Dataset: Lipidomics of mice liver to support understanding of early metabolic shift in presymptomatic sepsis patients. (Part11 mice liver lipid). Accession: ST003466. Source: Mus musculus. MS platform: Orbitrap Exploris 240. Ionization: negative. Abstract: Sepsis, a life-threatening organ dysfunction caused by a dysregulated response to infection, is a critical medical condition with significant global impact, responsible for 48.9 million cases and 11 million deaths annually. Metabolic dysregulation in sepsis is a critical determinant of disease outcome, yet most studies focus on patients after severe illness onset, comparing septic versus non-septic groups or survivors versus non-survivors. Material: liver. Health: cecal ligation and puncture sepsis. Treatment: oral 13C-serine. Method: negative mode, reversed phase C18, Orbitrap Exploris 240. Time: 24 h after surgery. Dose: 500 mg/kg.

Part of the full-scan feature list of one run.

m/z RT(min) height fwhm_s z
257.819 0.54 3.5e5 2 -
205.840 0.54 3.2e5 2 -
209.834 0.54 1.2e5 2 -
269.933 0.54 1.2e5 2 -
259.816 0.54 1.1e5 2 -
297.869 0.54 8.7e4 2 -
223.839 0.54 8.6e4 2 -
299.866 0.54 7.6e4 3 -
311.875 0.54 7.2e4 3 -
492.109 0.54 7.1e4 2 -
229.920 0.54 6.9e4 7 -
494.106 0.54 6.6e4 2 -
339.916 0.54 5.6e4 2 -
219.950 0.55 1.6e5 3 -
267.073 0.56 1.5e5 3 -
238.932 0.56 6.9e4 3 -
224.856 0.56 5.9e4 2 -
368.889 0.56 5.8e4 5 -
378.918 0.57 3.4e5 4 1
394.892 0.57 3.3e5 4 -
310.931 0.57 3.2e5 7 -
316.948 0.57 2.3e5 3 -
462.879 0.57 2.2e5 3 -
264.934 0.57 2.0e5 3 -
332.922 0.57 2.0e5 3 -
530.866 0.57 1.9e5 3 -
243.062 0.57 1.8e5 3 -
614.828 0.57 1.6e5 3 -
446.905 0.57 1.5e5 3 -
546.841 0.57 1.4e5 3 -
630.802 0.57 1.4e5 3 -
362.941 0.57 1.3e5 3 -
468.897 0.57 1.3e5 2 -
484.870 0.57 1.2e5 2 -
416.883 0.57 1.1e5 3 -
682.815 0.57 1.1e5 3 -
698.790 0.57 1.1e5 3 -
384.935 0.57 1.0e5 3 -
348.895 0.57 9.8e4 3 -
766.776 0.57 9.0e4 3 -
514.893 0.57 8.6e4 3 -
500.844 0.57 8.1e4 3 -
562.815 0.57 8.0e4 5 -
280.952 0.57 7.5e4 3 -
636.820 0.57 7.0e4 2 -
728.811 0.57 6.9e4 4 -
241.083 0.57 6.8e4 2 -
568.832 0.57 6.4e4 3 -
644.849 0.57 6.4e4 7 -
432.857 0.57 6.3e4 3 -
834.765 0.57 6.3e4 3 -
782.751 0.57 6.0e4 3 -
646.777 0.57 5.6e4 3 -
226.966 0.58 2.8e5 6 1
294.954 0.58 1.7e5 4 -
326.904 0.58 1.5e5 5 -
592.837 0.58 1.3e5 7 -
598.854 0.58 1.3e5 3 -
410.866 0.58 1.2e5 5 -
478.853 0.58 1.2e5 4 -
608.812 0.58 1.0e5 6 -
660.824 0.58 9.4e4 5 -
676.798 0.58 8.6e4 5 -
540.824 0.58 8.4e4 5 -
744.785 0.58 8.1e4 4 -
750.803 0.58 7.4e4 3 -
248.924 0.58 7.1e4 3 -
760.760 0.58 6.8e4 3 -
258.917 0.59 8.7e4 5 -
524.850 0.60 1.2e5 7 -
253.051 0.61 2.0e5 3 -
456.862 0.61 1.7e5 6 -
272.959 0.61 8.2e4 8 -
269.046 0.63 3.2e5 3 1
228.960 0.63 2.7e5 4 -
230.957 0.63 1.5e5 3 -
251.966 0.63 7.4e4 3 -
342.992 0.65 1.4e5 3 -
329.927 0.65 9.9e4 3 -
325.017 0.65 7.9e4 3 -
375.932 0.65 7.7e4 3 -
305.927 0.65 6.8e4 7 -
367.901 0.65 6.4e4 4 -
299.934 0.66 1.3e5 4 -
309.963 0.66 9.5e4 2 -
289.906 0.66 7.7e4 5 -
365.904 0.66 7.6e4 4 -
560.819 0.66 5.8e4 6 -
467.096 0.67 1.2e5 2 -
419.997 0.67 8.2e4 2 -
451.911 0.68 2.4e5 3 -
453.908 0.68 2.2e5 3 -
248.015 0.68 2.1e5 3 -
471.968 0.68 1.3e5 3 -
278.908 0.68 8.8e4 25 -
503.026 0.68 8.1e4 3 -
217.866 0.68 6.0e4 7 -
533.312 0.69 1.9e5 5 1
207.837 0.69 1.2e5 5 -
205.840 0.69 1.1e5 5 -
